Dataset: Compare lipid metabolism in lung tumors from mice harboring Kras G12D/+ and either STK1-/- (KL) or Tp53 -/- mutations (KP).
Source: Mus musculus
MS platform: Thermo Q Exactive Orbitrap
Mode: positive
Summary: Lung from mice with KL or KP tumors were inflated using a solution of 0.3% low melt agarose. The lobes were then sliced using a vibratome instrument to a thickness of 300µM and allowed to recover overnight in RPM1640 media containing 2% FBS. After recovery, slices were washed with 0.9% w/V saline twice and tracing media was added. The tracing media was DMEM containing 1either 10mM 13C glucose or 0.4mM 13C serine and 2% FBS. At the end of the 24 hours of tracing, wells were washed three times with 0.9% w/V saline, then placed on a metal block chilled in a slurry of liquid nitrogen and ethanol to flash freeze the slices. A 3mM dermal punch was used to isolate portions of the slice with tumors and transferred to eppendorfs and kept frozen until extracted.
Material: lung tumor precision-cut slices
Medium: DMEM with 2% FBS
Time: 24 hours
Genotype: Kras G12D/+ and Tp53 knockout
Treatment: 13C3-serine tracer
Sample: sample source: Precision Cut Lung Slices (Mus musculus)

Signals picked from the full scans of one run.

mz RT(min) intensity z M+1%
1435.123 11.70 4.9e6 1 73
1461.136 11.70 1.7e6 - -
746.513 11.70 1.5e6 1 53
1473.111 11.70 1.3e6 - -
946.785 11.70 1.0e6 - -
1544.090 11.70 9.8e5 - -
1473.071 11.71 2.2e6 - -
715.547 11.71 1.8e6 - -
1449.110 11.71 8.4e5 - -
1463.142 11.71 6.9e5 - -
856.585 11.72 3.2e6 - -
1428.043 11.72 1.6e6 1 132
542.541 11.72 6.9e5 - -
699.515 11.74 1.5e6 - -
858.588 11.74 9.5e5 - -
771.513 11.75 1.1e6 - -
1431.064 11.76 1.2e6 - -
698.513 11.77 3.8e6 - -
693.516 11.77 1.5e6 - -
771.572 11.77 3.1e6 - -
1572.119 11.77 1.5e6 - -
737.392 11.77 1.2e6 - -
950.817 11.78 2.3e6 - -
737.567 11.78 2.3e6 - -
770.510 11.78 2.1e6 - -
1545.092 11.78 9.7e5 - -
747.514 11.78 6.9e5 - -
902.808 11.79 4.2e6 - -
843.585 11.79 3.1e6 1 42
822.601 11.79 3.0e6 1 46
977.827 11.79 1.6e6 - -
865.796 11.79 1.5e6 - -
704.594 11.79 1.3e6 - -
732.319 11.79 7.6e5 - -
770.570 11.80 5.5e6 - -
896.770 11.80 2.7e6 1 87
549.488 11.80 2.5e6 1 40
762.601 11.80 2.1e6 - -
856.774 11.80 1.3e6 - -
729.527 11.80 8.5e5 - -
